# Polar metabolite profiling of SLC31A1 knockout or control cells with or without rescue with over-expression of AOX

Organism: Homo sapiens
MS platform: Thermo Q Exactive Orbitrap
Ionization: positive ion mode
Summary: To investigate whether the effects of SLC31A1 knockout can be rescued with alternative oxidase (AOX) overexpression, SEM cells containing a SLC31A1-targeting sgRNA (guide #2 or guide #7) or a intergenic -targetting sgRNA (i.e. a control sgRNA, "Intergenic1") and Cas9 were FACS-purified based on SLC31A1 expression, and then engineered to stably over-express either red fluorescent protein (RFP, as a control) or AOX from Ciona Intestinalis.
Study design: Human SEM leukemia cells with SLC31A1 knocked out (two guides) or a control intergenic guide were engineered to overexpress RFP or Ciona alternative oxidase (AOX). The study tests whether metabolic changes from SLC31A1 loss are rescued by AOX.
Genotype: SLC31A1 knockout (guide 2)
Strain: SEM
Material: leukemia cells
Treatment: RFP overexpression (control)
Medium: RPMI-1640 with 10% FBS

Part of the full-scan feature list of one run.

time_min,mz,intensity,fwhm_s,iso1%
17.67,908.740,3.8e4,6,-
17.67,150.027,3.6e4,405,-
17.72,180.964,2.8e5,46,-
17.72,331.208,6.5e4,7,-
17.74,152.047,2.1e5,494,-
17.74,327.007,1.0e5,527,-
17.77,84.963,2.7e5,7,-
17.77,312.907,8.9e4,12,-
17.77,217.105,7.8e4,6,-
17.79,118.086,3.9e5,193,-
17.79,128.969,3.2e5,21,-
17.79,332.868,1.6e5,26,-
17.79,234.819,1.6e5,15,-
17.79,226.904,1.4e5,12,-
17.79,697.316,1.2e5,7,-
17.79,79.646,1.2e5,12,-
17.79,70.753,1.1e5,23,-
17.82,128.937,3.7e5,15,-
17.82,292.876,3.1e5,22,-
17.82,140.971,3.0e5,53,-
17.82,128.964,2.9e5,29,-
17.82,249.965,2.1e5,29,-
17.82,689.768,1.9e5,26,-
17.82,696.843,1.3e5,9,-
17.82,101.060,1.2e5,51,-
17.82,398.871,9.5e4,35,-
17.84,979.761,4.2e5,23,-
17.84,711.751,3.7e5,15,-
17.84,128.944,3.6e5,25,-
17.84,926.781,3.3e5,12,-
17.84,509.849,3.3e5,22,-
17.84,234.933,3.1e5,29,-
17.84,213.110,2.9e5,26,-
17.84,404.885,2.9e5,28,-
17.84,770.306,2.5e5,31,-
17.84,812.298,2.1e5,26,-
17.84,123.055,1.9e5,9,-
17.84,949.259,1.8e5,20,-
17.84,413.265,1.4e5,32,-
17.84,834.282,1.4e5,16,-
17.84,82.089,1.3e5,12,-
17.84,750.295,1.2e5,15,-
17.84,765.733,1.2e5,18,-
17.84,90.091,1.2e5,16,-
17.84,107.641,9.9e4,18,-
17.84,122.096,9.7e4,12,-
17.84,100.752,9.7e4,9,-
17.86,170.950,4.0e5,28,-
17.86,886.758,3.6e5,20,-
17.86,740.779,3.4e5,15,-
17.86,320.903,3.2e5,28,-
17.86,885.790,3.1e5,25,-
17.86,528.887,2.7e5,19,-
17.86,484.894,2.2e5,38,-
17.86,274.786,1.5e5,12,-
17.86,408.868,1.4e5,25,-
17.86,747.826,1.3e5,26,-
17.86,355.928,1.2e5,23,-
17.86,72.081,1.2e5,202,-
17.86,88.978,1.1e5,25,-
17.86,720.741,9.8e4,10,-
17.86,72.757,9.6e4,12,-
17.89,82.026,3.7e5,15,-
17.89,865.279,3.7e5,10,-
17.89,678.763,3.6e5,16,-
17.89,519.838,2.6e5,22,-
17.89,601.846,2.6e5,15,-
17.89,583.809,2.5e5,19,-
17.89,762.758,2.4e5,16,-
17.89,315.936,2.2e5,26,-
17.89,510.850,2.0e5,20,-
17.89,75.200,1.8e5,23,-
17.89,907.272,1.7e5,26,-
17.89,171.099,1.6e5,12,-
17.89,317.915,1.4e5,29,-
17.89,532.833,1.4e5,25,-
17.89,73.196,1.3e5,18,-
17.89,142.967,1.2e5,10,-
17.89,75.199,1.1e5,25,-
17.89,85.219,9.5e4,25,-
17.91,932.700,4.4e5,23,-
17.91,866.752,4.0e5,22,-
17.91,466.840,3.8e5,16,-
17.91,888.735,3.5e5,18,61
17.91,499.827,3.5e5,19,-
17.91,549.869,3.3e5,26,55
17.91,897.751,3.1e5,7,-
17.91,854.287,3.1e5,18,-
17.91,773.748,3.1e5,10,-
17.91,870.695,3.0e5,19,-
17.91,572.804,2.9e5,20,-
17.91,793.759,2.8e5,12,-
17.91,751.767,2.3e5,23,-
17.91,686.323,2.1e5,12,-
17.91,938.275,2.1e5,25,-
17.91,739.309,2.1e5,22,-
17.91,980.763,1.9e5,13,-
17.91,876.270,1.9e5,10,-
17.91,991.254,1.8e5,9,129
17.91,731.750,1.7e5,22,-
